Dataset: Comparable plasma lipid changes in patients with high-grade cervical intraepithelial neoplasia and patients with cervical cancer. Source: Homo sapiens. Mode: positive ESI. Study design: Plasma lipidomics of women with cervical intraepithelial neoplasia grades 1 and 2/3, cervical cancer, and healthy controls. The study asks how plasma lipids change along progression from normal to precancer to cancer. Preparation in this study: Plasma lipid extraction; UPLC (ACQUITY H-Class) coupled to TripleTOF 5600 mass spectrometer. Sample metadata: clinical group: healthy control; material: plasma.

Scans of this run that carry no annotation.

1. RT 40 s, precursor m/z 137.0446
78.959 54
81.067 54
81.074 54
94.046 54
95.025 54
97.093 54
109.082 54
119.032 54
120.092 54
137.043 608
137.047 999

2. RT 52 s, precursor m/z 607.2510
88.115 49
309.110 150
309.138 150
321.121 49
330.902 49
478.955 49
562.942 97
607.246 999
607.257 950

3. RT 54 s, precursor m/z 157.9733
54.988 44
54.992 44
97.994 68
98.937 46
98.974 585
98.977 999
140.002 44

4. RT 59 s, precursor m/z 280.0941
149.021 999
149.025 513
150.023 486
150.028 729
205.084 217
206.087 486
206.091 674

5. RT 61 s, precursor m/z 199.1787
86.092 98
86.101 98
98.973 98
98.975 201
98.980 201
112.077 98
157.054 98
157.974 98
158.008 999
158.013 798
180.976 152
181.157 98
199.176 700
199.180 651

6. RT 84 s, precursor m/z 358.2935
256.965 27
299.213 27
341.088 97
341.093 139
341.099 69
341.104 83
341.177 27
358.295 999

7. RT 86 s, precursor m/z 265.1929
59.063 587
149.025 411
178.927 411
205.953 411
220.892 411
247.170 411
247.232 411
247.241 587
265.195 999

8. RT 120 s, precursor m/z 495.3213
124.992 54
184.069 54
184.073 109
184.092 54
185.071 54
211.097 54
318.255 54
352.173 54
366.255 54
370.045 54
393.861 54
437.242 54
495.316 668
495.325 999

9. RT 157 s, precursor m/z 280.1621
149.021 999
149.027 538
149.032 229
150.025 726
205.084 185
205.090 165
206.079 102
206.085 429
206.091 554
280.158 588
280.163 714

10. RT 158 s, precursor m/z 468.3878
85.109 40
133.080 81
257.256 81
283.167 125
406.885 81
451.343 81
451.352 370
451.364 330
451.376 125
455.365 40
468.385 834
468.392 999

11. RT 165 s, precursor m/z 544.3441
59.059 36
59.068 72
417.987 36
420.799 36
442.246 36
456.005 36
481.264 36
481.403 36
496.341 183
544.341 999

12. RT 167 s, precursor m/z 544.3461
59.061 38
59.065 77
440.841 38
440.942 38
456.019 38
485.114 38
485.276 77
485.307 38
529.405 77
544.343 999
544.350 957

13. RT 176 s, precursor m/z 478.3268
59.070 28
88.117 28
155.138 28
195.070 28
265.181 28
297.076 28
337.281 28
371.108 56
378.265 28
419.255 28
420.095 28
425.341 28
434.013 28
478.320 999

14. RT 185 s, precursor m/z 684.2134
147.058 75
183.041 75
429.079 150
544.331 150
546.330 75
556.329 75
556.369 75
562.877 75
580.112 75
591.627 75
622.136 75
684.205 999
684.216 924
684.223 766

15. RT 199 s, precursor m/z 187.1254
55.056 49
74.064 49
88.025 201
104.996 49
105.037 49
105.045 49
109.941 49
125.986 49
127.081 49
127.095 49
127.958 49
145.096 98
145.109 98
187.125 999

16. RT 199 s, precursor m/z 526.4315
89.062 103
327.204 103
482.354 103
509.400 160
509.413 160
509.422 160
526.432 999

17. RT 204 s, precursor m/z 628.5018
177.110 107
315.242 53
546.203 53
555.915 53
566.155 53
587.276 53
611.464 107
628.494 999
628.508 828

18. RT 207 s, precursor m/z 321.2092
59.061 51
71.089 51
244.162 103
321.208 999
321.213 685

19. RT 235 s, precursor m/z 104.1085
60.084 97
60.089 73
61.049 24
62.050 24
62.055 24
62.087 24
74.092 24
104.108 999
104.111 402

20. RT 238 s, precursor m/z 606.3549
58.067 28
546.339 56
554.333 87
606.356 999

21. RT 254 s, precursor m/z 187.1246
55.068 49
59.063 49
88.021 98
104.992 98
105.054 49
109.101 49
126.894 49
128.083 49
129.067 49
143.012 49
145.094 98
145.099 201
187.123 999
187.127 602

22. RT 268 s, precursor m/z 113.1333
54.039 322
55.026 322
58.072 322
67.029 322
69.033 999
69.039 322
69.044 322
70.065 322
71.060 322
79.054 322
98.081 322

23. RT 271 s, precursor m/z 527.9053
90.074 54
519.372 223
519.385 168
519.401 277
519.897 109
527.901 999
527.911 608

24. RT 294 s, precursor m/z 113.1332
55.026 500
58.063 500
58.070 500
67.061 500
69.033 500
69.039 999
71.092 500
84.071 500
84.088 500
85.002 500
85.065 500
85.078 500
95.062 500

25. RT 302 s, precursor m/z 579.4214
141.121 65
301.145 131
570.903 131
579.414 934
579.425 999

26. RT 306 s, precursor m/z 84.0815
84.001 37
84.045 78
84.080 999
84.084 537
84.108 37

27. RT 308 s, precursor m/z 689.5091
177.116 57
203.064 57
583.824 57
590.277 57
601.909 57
627.872 57
628.035 57
628.453 57
629.165 57
629.831 57
644.855 57
689.503 999
689.515 943

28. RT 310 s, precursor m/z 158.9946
54.988 46
55.062 97
98.973 667
98.977 999
98.980 663
158.993 189

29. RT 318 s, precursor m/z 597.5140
161.111 51
177.114 51
580.475 160
597.506 999
597.516 737

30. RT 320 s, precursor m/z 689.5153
197.056 44
629.139 44
629.348 44
645.205 44
645.790 44
645.909 44
689.510 999
689.521 863

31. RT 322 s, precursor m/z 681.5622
637.491 109
681.560 722
681.571 999

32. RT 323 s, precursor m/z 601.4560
166.914 37
210.161 37
541.269 37
541.834 37
541.890 37
592.915 74
593.435 74
599.588 74
601.451 468
601.457 695
601.464 999

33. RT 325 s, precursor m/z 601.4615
133.094 45
592.939 141
601.453 904
601.464 999

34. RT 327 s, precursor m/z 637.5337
628.950 202
637.537 999

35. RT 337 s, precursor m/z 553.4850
99.117 50
536.447 257
536.466 464
536.476 207
553.485 999

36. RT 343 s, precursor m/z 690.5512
508.454 109
630.867 109
690.542 662
690.550 999

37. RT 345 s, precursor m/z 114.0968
54.034 500
68.052 500
69.083 500
71.068 500
71.087 500
82.000 500
86.079 500
96.082 999
97.065 500

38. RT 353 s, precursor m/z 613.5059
356.076 130
358.078 130
613.499 684
613.506 759
613.513 999

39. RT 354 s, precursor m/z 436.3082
149.023 109
376.276 109
391.274 168
391.288 277
391.294 223
419.403 109
436.306 999

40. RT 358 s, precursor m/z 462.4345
341.004 233
429.076 383
429.081 458
429.087 534
445.094 308
445.106 691
445.112 999
445.121 924
462.441 233

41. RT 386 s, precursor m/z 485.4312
59.060 244
59.070 96
483.926 96
485.428 999
485.434 937

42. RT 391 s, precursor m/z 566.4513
199.131 61
364.812 61
386.757 61
418.110 61
442.832 61
445.872 61
478.929 61
478.969 61
504.826 61
505.207 61
506.093 61
506.201 61
566.449 999
566.455 810

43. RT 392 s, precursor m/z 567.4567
107.122 54
132.138 54
165.125 54
271.197 54
360.931 54
375.268 54
391.274 54
397.283 54
445.920 54
449.217 54
449.400 54
461.882 54
567.451 386
567.461 999

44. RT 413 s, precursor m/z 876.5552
599.495 392
599.509 510
859.525 607
876.550 999
876.562 901

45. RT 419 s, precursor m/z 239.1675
89.055 281
89.059 577
133.080 436
133.085 999
177.106 281
180.976 436
194.926 281
197.090 577
197.104 436

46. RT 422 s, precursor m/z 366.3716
88.113 737
88.117 776
366.374 999

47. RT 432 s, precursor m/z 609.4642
266.993 44
609.464 999
609.471 907

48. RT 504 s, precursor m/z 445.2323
59.061 204
59.071 80
341.013 80
429.103 124
445.228 867
445.234 999

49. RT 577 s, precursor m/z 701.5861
521.483 177
539.521 177
671.432 177
683.520 177
683.542 363
683.557 725
683.564 902
683.571 902
683.594 363
701.579 999

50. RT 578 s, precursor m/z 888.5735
431.408 46
786.564 143
786.627 92
787.737 46
800.946 46
806.554 92
888.566 999

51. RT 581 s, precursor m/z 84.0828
83.873 50
84.037 50
84.046 50
84.058 106
84.080 999
84.084 732
84.088 363

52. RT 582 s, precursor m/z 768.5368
627.507 54
627.517 84
627.524 84
754.609 54
768.536 999

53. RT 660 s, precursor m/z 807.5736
782.546 543
782.566 344
783.566 247
807.576 999

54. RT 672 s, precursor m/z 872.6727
814.586 322
814.610 449
872.666 999
872.679 980

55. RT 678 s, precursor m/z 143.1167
59.060 54
59.068 109
82.997 109
84.080 223
101.007 168
101.014 109
101.104 109
101.108 168
102.094 168
143.114 999
143.119 777

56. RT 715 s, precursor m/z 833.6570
775.570 161
775.582 525
775.590 443
775.602 525
775.610 525
775.618 360
833.653 999
833.661 607

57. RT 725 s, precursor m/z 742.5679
279.166 42
509.729 42
573.241 42
622.174 42
625.919 42
638.231 42
652.173 42
667.317 42
682.882 42
683.491 84
689.737 42
721.585 84
742.560 746
742.572 999

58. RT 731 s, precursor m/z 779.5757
638.558 112
721.561 112
721.584 140
721.607 85
772.634 55
779.566 999
779.578 624
779.586 572

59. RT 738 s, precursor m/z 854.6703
796.594 366
796.610 474
796.618 999
796.630 525
796.638 366
796.646 211
854.664 577
854.676 525

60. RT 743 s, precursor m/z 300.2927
89.063 98
133.090 98
177.107 98
240.983 98
283.165 401
283.172 999
283.177 798
283.187 250
300.295 250

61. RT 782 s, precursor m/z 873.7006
802.643 100
815.617 255
815.637 409
815.645 305
815.657 355
873.691 999
873.704 879

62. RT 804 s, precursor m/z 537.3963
281.053 287
282.051 217
504.085 217
520.120 217
537.390 859
537.397 999

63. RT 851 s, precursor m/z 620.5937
262.254 109
584.609 109
602.536 109
602.570 554
602.577 722
602.584 885
602.591 777
602.605 386
620.585 445
620.592 722
620.599 999

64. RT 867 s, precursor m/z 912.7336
854.663 262
854.680 699
854.700 372
854.713 305
854.721 300
912.721 999
912.738 686

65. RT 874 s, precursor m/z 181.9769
121.957 223
123.096 109
139.967 277
139.970 500
141.001 109
141.053 109
163.964 109
163.968 386
163.973 168
181.974 500
181.979 999

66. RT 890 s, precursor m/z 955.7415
955.657 193
955.684 151
955.697 252
955.706 328
955.723 485
955.732 999
955.745 712
955.758 848
955.767 869
955.775 561
955.784 648
955.810 386
955.828 177
955.841 200

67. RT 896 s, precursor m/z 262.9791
78.955 49
104.990 152
104.996 201
132.133 152
132.138 201
181.012 98
262.979 999

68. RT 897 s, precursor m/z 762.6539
575.503 55
762.645 527
762.653 999

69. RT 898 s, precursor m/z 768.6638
151.074 158
361.267 102
397.297 102
751.651 158
768.654 999
768.666 581
768.674 729

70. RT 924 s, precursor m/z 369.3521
147.113 53
161.131 53
203.186 53
369.351 999
369.357 774

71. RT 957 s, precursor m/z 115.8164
72.081 58
72.086 43
74.099 999

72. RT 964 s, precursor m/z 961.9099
961.748 217
961.761 293
961.770 290
961.783 433
961.805 999
961.818 814
961.835 950
961.853 517
961.866 590
961.875 594
961.888 660
961.897 514
961.905 363
961.914 517

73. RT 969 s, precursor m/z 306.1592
59.061 51
59.084 51
80.947 51
113.056 51
200.185 51
202.100 51
205.141 51
216.062 51
220.903 51
221.134 51
222.138 51
223.154 51
306.155 633
306.160 999

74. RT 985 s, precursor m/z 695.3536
59.062 88
695.344 999
695.355 946
695.363 999

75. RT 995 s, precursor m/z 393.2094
59.064 75
149.018 116
150.021 75
151.027 75
168.037 75
393.205 618
393.213 999

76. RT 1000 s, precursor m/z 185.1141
84.082 160
93.067 103
142.941 160
142.965 103
166.963 211
167.969 160
185.113 999

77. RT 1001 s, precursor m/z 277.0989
59.061 196
161.015 392
218.988 392
218.999 999

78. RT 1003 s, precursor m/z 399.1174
59.061 244
59.069 378
399.114 999
399.122 828

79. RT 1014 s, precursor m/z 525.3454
467.270 268
467.282 474
467.291 896
467.300 999
467.306 731
467.316 319
525.341 268
525.347 371

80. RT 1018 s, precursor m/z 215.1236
59.058 196
59.062 500
59.075 196
127.083 196
127.115 196
156.950 401
157.029 196
173.128 304
215.123 999

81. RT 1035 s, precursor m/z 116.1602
72.083 59
74.099 999

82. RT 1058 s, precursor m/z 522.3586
132.135 207
463.295 122
464.278 207
464.284 292
464.293 585
464.302 999
464.308 621
464.318 329
522.362 451

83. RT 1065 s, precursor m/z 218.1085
59.060 98
60.065 98
98.972 152
98.977 152
98.989 98
158.006 602
158.009 999
158.013 798
159.011 201
218.106 401
218.110 348

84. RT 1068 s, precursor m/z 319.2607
127.057 98
261.022 98
274.987 98
319.259 999

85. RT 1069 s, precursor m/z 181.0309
122.967 535
122.970 732
139.992 464
139.997 868
140.000 666
150.987 268
163.970 268
163.995 333
181.033 999

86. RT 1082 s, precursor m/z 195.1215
89.058 98
89.064 98
107.083 49
120.986 49
133.080 98
133.085 98
135.077 49
135.903 49
136.063 49
136.084 49
147.046 49
195.118 999

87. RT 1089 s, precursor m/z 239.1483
84.082 62
89.059 62
133.078 62
133.086 96
155.042 62
155.084 62
170.076 62
177.112 62
180.080 62
195.125 62
197.100 62
239.148 999

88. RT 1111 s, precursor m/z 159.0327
54.989 89
98.973 679
98.977 999
98.981 409
99.980 89
159.029 271
159.036 89

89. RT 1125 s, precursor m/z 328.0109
175.995 384
252.004 576
279.227 384
283.176 384
311.256 999
328.007 768
328.014 999

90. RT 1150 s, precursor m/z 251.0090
98.981 577
98.987 577
117.088 384
117.099 384
149.026 384
174.992 999
251.007 577

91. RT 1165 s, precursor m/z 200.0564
97.993 113
98.973 999
98.975 950
98.978 616
98.982 330
98.987 281
139.995 221
140.000 497
140.005 551
158.993 443
158.998 443
159.027 221
159.032 275
159.039 330
